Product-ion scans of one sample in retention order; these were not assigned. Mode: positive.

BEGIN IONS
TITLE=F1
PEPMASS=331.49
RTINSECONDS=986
325.1852 28
314.1817 40
304.0175 100
287.2923 23
232.2407 20
END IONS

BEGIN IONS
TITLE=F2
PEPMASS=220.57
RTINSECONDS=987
206.1571 18
205.0033 20
203.2023 39
202.1065 36
200.0922 44
193.0860 100
192.2213 42
176.0012 12
175.1945 40
174.1676 18
164.0791 20
161.1718 67
137.1185 13
80.9167 5
END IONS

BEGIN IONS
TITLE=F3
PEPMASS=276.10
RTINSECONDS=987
276.1038 76
267.0877 15
261.2523 13
259.1751 12
258.2394 40
257.3219 8
248.1514 30
247.0836 7
234.0520 100
229.9935 13
161.1147 10
END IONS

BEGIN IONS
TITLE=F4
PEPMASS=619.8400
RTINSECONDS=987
602.2725 33
601.7253 6
601.0687 100
584.1052 13
583.1553 13
582.0666 4
577.9514 5
575.1912 7
574.4592 4
572.9556 7
559.1754 5
557.0558 11
556.2492 4
463.3873 4
459.5203 6
329.1433 6
END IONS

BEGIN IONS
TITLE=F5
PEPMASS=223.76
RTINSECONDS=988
208.1105 12
207.0826 12
206.0604 100
205.0488 68
195.0463 30
181.1935 16
180.2204 18
178.2230 26
177.1626 69
167.1529 11
164.9910 41
164.1761 15
163.0714 76
151.1858 16
149.9144 12
149.1110 21
148.0514 19
136.8541 13
END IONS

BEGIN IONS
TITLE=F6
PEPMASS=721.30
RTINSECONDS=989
712.6147 9
703.3032 100
702.7260 27
685.8338 6
685.2985 11
684.7825 16
676.4098 5
663.4586 7
660.9335 11
655.4660 6
593.4670 5
569.3400 6
557.2440 5
463.0378 6
389.1152 10
333.9365 6
333.0865 80
299.8913 4
END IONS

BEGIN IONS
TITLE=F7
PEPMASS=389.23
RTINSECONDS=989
371.1083 43
353.2115 6
345.3146 4
343.1893 6
259.2772 8
209.0963 79
193.0770 13
181.0934 100
180.0399 10
179.1859 7
165.0241 5
153.0339 5
END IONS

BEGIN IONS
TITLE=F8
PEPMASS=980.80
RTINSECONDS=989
962.6022 96
961.7801 100
944.7648 28
943.9725 40
942.1165 27
936.3735 32
917.8040 43
899.3260 20
897.9925 39
858.6174 23
854.0829 25
802.2642 69
686.4850 23
621.2416 32
531.2414 20
473.9260 28
393.2864 27
333.3089 23
END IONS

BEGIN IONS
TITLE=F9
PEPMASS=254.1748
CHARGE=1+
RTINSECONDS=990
237.0409 5
236.0441 29
212.0215 44
209.9487 8
194.0696 100
179.9483 4
END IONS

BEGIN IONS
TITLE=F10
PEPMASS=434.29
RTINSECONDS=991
417.2519 23
416.1441 39
399.1308 5
398.1515 8
389.2123 100
END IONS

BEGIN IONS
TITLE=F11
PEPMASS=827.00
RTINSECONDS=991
809.5378 17
808.9477 100
808.2117 58
795.0314 31
791.0821 16
789.7466 18
782.5139 22
765.7064 17
764.1412 19
752.6331 14
736.2408 27
722.3965 16
716.4304 13
603.8022 22
587.0033 16
553.0278 18
478.1714 14
418.4516 18
END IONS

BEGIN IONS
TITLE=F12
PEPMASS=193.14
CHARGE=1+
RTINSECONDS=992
119.9445 70
118.9517 100
END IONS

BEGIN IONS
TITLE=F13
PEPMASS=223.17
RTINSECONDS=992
205.0893 100
195.0658 6
186.9943 14
181.1564 8
176.9632 23
173.0807 30
166.9847 5
164.9551 7
163.0585 57
148.9543 5
139.0579 5
END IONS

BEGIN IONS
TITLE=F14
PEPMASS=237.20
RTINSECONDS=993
219.0530 100
209.0713 12
201.1522 8
195.0681 8
193.1405 5
192.0428 10
191.0240 17
181.1081 5
179.0350 5
177.1081 11
165.1115 12
163.1053 8
149.1574 5
END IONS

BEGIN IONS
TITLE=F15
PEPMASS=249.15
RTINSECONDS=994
231.0680 100
221.0939 12
213.1118 8
207.0432 9
205.0675 12
203.9487 4
203.0557 23
200.0949 20
193.0342 10
191.0900 7
189.0740 11
176.9836 5
150.9160 9
137.1171 6
END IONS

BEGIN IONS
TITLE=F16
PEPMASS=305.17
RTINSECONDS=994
287.0672 100
286.2036 6
277.0527 7
269.0815 11
263.1268 4
259.1500 17
247.0762 4
245.1700 10
END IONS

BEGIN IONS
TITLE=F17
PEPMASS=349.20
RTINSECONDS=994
332.2061 4
331.0606 100
313.1519 15
303.1055 17
289.0532 8
285.2584 5
251.1519 6
END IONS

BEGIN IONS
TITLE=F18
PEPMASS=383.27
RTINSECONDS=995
365.9062 9
365.0565 100
347.0881 10
339.1343 7
338.2160 6
337.1700 14
327.2245 5
323.1064 5
321.1112 4
319.3152 5
295.2418 6
192.0731 71
END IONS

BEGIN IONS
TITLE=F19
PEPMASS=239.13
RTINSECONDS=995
220.8975 76
211.0583 6
203.0724 9
197.1615 6
193.2072 5
179.0778 100
163.0812 6
END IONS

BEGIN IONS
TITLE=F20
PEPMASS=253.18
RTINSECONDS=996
235.0957 100
225.0664 6
217.0541 10
211.1136 7
207.0675 10
197.0357 4
193.0152 7
181.1547 6
163.0943 5
148.9964 6
END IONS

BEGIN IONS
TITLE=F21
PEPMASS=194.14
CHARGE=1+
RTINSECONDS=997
175.9746 4
120.8949 49
119.9478 100
118.9581 40
END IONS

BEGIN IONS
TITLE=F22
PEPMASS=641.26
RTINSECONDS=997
624.1962 15
623.6801 10
623.1758 100
622.1971 10
605.1027 34
597.2510 20
595.1251 5
581.3412 5
580.2155 9
579.5302 6
565.5314 6
562.1270 6
559.7886 5
543.1122 5
535.3118 5
525.1774 6
375.3489 5
333.1900 27
END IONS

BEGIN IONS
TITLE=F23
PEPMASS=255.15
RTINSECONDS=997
237.0132 100
236.0276 6
227.1451 13
219.0795 15
213.0808 8
211.1462 8
209.0821 11
199.1299 6
194.9912 11
193.0098 5
187.0797 6
180.9511 6
178.9800 12
166.9300 5
137.1592 7
110.9062 4
END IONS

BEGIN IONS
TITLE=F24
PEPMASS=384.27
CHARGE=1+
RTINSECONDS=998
375.1646 4
370.0176 7
369.1313 4
367.1161 27
366.0917 100
352.2730 10
349.3956 5
348.1845 9
338.9537 11
338.1380 9
336.3318 4
323.9575 6
321.2671 5
301.9618 4
294.6966 4
227.0535 5
193.1407 42
192.0430 37
END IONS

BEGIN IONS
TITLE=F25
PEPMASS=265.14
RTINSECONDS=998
248.0159 5
247.1591 100
237.2489 10
229.0154 7
223.2327 6
221.0252 5
219.0549 29
205.0747 15
203.1886 5
190.9243 4
END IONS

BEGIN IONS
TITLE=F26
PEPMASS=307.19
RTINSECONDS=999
289.0911 100
279.0933 7
275.1765 6
271.1169 13
261.0714 19
249.1028 6
247.0019 15
245.0026 4
243.1399 7
229.0192 4
205.2037 5
END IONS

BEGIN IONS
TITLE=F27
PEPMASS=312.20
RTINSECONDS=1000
295.0537 23
294.1202 100
284.1477 8
276.0089 8
271.0388 9
268.0142 5
267.0755 57
266.1316 10
253.1945 6
END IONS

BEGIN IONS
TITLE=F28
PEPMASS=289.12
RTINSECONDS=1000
271.0167 100
270.1509 11
261.0806 13
257.1516 6
253.1117 17
247.1060 7
245.0509 6
243.0690 30
233.0264 5
231.0995 8
229.1174 16
228.1788 5
227.1540 5
189.0300 4
END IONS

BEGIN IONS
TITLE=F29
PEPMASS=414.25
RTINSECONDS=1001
397.1306 8
396.1615 35
370.2966 8
223.0619 100
192.0301 69
END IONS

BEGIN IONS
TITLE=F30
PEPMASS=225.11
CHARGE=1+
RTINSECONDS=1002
207.0731 39
206.0312 63
179.0392 19
178.1084 30
177.0471 7
173.1645 13
172.0933 9
165.0184 66
164.0539 100
163.1082 28
152.0493 5
END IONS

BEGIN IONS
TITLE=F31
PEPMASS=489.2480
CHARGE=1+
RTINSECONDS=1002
471.0731 43
470.2402 11
453.2043 10
267.0019 100
249.1098 43
223.0542 12
205.1373 5
200.1013 7
END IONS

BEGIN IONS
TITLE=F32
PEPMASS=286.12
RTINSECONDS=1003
271.2586 9
269.1449 19
268.0731 100
267.1737 29
258.1888 17
254.1165 19
250.1949 19
249.0469 26
245.2040 12
244.2316 18
240.1365 25
239.0883 18
229.2271 8
227.2743 8
226.0789 17
214.1326 9
206.1991 9
187.9347 7
END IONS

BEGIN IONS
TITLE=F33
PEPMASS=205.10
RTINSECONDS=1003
176.9972 100
172.0682 16
163.0312 53
END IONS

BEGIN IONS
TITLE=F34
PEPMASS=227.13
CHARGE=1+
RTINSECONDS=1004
212.2581 5
209.0563 100
199.0309 19
195.0883 5
185.1012 11
183.1444 5
181.1596 17
174.1063 5
168.0562 8
167.0246 38
165.9285 10
164.9918 24
147.0020 6
137.0181 14
124.8367 5
123.0135 12
100.9845 4
98.9638 9
END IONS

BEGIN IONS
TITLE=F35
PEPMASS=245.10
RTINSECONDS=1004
228.0087 9
227.0164 100
226.1434 8
217.0879 24
213.0417 5
209.1143 6
202.9773 38
201.0643 13
199.1203 18
189.1353 17
187.1234 7
185.0225 8
171.0822 7
159.0325 8
END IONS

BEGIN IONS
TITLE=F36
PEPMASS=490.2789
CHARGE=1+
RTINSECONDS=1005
473.1046 41
472.1290 100
471.2613 30
454.7782 12
454.1898 25
453.1259 13
446.0719 10
445.1782 18
444.3084 17
436.2397 6
431.3109 6
430.2184 8
427.1989 14
268.0695 31
266.9620 37
249.1619 7
224.2024 11
223.2269 9
END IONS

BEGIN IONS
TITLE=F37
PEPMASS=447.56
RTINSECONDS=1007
430.1710 15
429.0364 78
411.2971 13
402.2149 4
401.2377 7
387.0885 4
383.1385 5
365.3062 4
225.0843 100
224.0721 36
223.0415 97
205.1137 4
165.1068 4
163.0426 6
END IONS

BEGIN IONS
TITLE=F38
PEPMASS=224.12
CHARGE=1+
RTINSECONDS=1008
206.0900 11
205.0756 47
178.0225 6
177.0865 29
172.1431 10
164.0443 16
163.0296 100
END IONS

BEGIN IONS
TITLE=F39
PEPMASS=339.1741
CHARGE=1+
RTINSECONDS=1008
339.1718 100
325.2103 8
324.1869 39
323.2602 2
321.1547 7
309.1773 4
END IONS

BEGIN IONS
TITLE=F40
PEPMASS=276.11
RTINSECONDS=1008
264.1057 7
259.0545 17
258.1356 100
257.1522 8
248.1324 19
244.2351 4
240.0922 4
234.0684 12
232.2656 6
230.8755 6
230.0882 16
218.0748 4
217.0033 4
216.0588 12
205.2568 6
192.1519 6
168.0047 4
162.0551 6
END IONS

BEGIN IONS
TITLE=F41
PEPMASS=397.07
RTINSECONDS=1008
379.0290 100
378.1630 16
361.0902 7
353.3060 4
351.1448 13
339.2541 4
328.8363 7
276.1929 10
252.1283 37
251.1577 26
235.1948 5
234.2166 4
201.1777 11
191.0986 5
178.0335 8
175.0530 4
164.0840 35
161.1679 4
END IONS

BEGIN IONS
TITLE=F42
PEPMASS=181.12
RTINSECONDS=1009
163.0505 97
153.0389 7
145.0694 24
138.9698 17
137.1275 5
135.0440 100
124.9665 6
123.0385 9
121.0592 12
119.0511 4
106.9625 24
94.9462 16
END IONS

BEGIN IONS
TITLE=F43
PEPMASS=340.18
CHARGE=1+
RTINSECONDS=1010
340.1823 100
326.1809 3
325.1460 33
324.1986 24
323.0825 13
322.1543 7
312.3086 2
310.3180 3
309.0218 1
298.0830 2
297.1457 2
296.2291 1
295.1236 2
END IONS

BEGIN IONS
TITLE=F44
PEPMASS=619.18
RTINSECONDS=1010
601.1637 100
600.5278 37
587.3353 15
584.3139 7
583.4545 16
582.9010 31
575.2856 35
574.2341 10
573.3720 11
572.6348 7
557.4472 9
555.2781 14
503.2850 14
473.0668 8
452.2754 7
397.0481 63
355.2864 7
223.0260 33
END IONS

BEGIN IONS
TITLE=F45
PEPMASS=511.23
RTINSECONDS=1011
494.1844 5
493.1511 69
474.9878 11
467.2715 5
465.1265 5
447.1794 5
289.1249 100
END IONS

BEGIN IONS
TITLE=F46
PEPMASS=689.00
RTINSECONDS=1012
672.2391 7
671.2099 100
670.6492 33
670.0966 80
653.0494 24
652.3269 14
645.1797 25
644.3329 6
642.9938 26
635.3635 12
628.9796 7
627.4205 13
606.4602 6
592.1795 10
561.3281 18
553.3801 6
524.4675 7
413.3348 9
END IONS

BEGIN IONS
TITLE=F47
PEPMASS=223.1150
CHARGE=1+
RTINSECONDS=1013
205.0325 51
177.0415 30
172.0801 11
163.0194 100
END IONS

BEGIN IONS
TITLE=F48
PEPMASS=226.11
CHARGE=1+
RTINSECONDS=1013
209.0241 5
208.0291 76
180.0366 31
179.0521 9
173.1040 12
166.0123 100
164.9880 31
163.9345 7
END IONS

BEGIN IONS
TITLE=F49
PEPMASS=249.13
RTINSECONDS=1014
231.0733 44
221.0769 10
219.1091 10
207.1834 5
205.0739 100
203.0262 9
200.1205 41
193.0378 58
191.1385 4
188.9892 6
176.9790 33
END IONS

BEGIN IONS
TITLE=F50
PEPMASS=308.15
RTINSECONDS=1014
291.0661 10
290.1217 47
289.0333 26
272.1101 5
266.1415 11
263.1496 8
262.1170 5
248.9429 4
243.1510 6
242.2116 15
232.0960 30
222.1140 5
218.0752 25
204.0941 100
114.0860 18
END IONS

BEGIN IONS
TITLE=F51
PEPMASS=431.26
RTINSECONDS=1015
413.9989 13
413.1120 96
412.0484 4
395.0937 15
387.3112 13
385.1560 15
377.1020 4
372.2911 25
371.2542 100
369.2880 6
366.9850 5
331.2225 8
329.2592 8
315.1315 4
313.2472 10
303.2036 6
END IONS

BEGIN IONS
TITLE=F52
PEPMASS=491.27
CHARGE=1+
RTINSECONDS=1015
473.9122 12
473.1174 100
463.2304 6
455.0524 21
445.1244 6
437.1057 7
431.1057 7
429.3729 5
269.1325 11
267.0233 4
END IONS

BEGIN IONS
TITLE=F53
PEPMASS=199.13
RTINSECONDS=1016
199.1340 29
181.0467 100
171.0897 5
156.9969 7
111.9560 5
85.9681 5
END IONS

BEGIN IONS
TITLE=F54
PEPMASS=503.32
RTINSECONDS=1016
486.2069 16
485.0294 100
471.0611 6
467.1449 31
457.2473 8
449.1628 4
445.0833 6
441.3445 4
439.1191 6
429.3791 4
397.0458 6
END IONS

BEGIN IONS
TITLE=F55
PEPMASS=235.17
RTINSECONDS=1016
217.0457 100
207.0352 12
199.1816 5
193.0765 10
191.0841 25
189.1684 16
179.0606 16
177.0934 6
175.0249 17
165.0909 5
163.0472 4
161.0733 4
148.9494 5
END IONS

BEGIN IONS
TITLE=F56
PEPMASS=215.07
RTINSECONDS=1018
197.0463 20
120.9495 100
END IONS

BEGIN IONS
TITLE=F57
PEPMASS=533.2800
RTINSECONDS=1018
515.9539 14
515.0982 100
514.3181 8
501.0017 4
497.9726 4
497.1975 20
489.2743 5
488.1990 5
487.2208 14
479.2147 9
473.3007 8
469.2396 5
455.0905 6
451.2753 7
405.2438 12
267.1222 18
249.1283 12
END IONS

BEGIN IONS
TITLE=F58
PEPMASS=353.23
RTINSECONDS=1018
336.0045 4
335.0873 100
325.1233 6
317.0478 20
306.9855 14
293.1342 6
291.1942 6
289.2559 5
285.0686 5
279.0312 4
END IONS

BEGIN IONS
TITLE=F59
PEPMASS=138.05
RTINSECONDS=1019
138.0475 100
119.9374 54
111.0820 9
110.0072 63
104.0330 3
96.8954 51
94.9756 6
84.8816 3
84.0502 9
68.9207 14
67.0022 6
END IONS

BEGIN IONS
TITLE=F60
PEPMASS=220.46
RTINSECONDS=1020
205.0518 26
203.9550 14
203.1656 49
201.9789 100
193.0286 34
191.9856 27
179.0377 19
177.9088 20
177.1646 19
175.9632 20
174.9761 8
174.0470 24
165.0476 8
160.9694 24
160.1031 19
158.1104 10
150.9996 9
147.0374 11
END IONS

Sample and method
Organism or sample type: Ircinia campana
Mass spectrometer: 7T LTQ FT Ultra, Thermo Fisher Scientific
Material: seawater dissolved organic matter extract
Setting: near-shore hard bottom reef
Treatment: exhalent seawater
Method: reverse phase LC, positive ESI, FT-ICR
Project: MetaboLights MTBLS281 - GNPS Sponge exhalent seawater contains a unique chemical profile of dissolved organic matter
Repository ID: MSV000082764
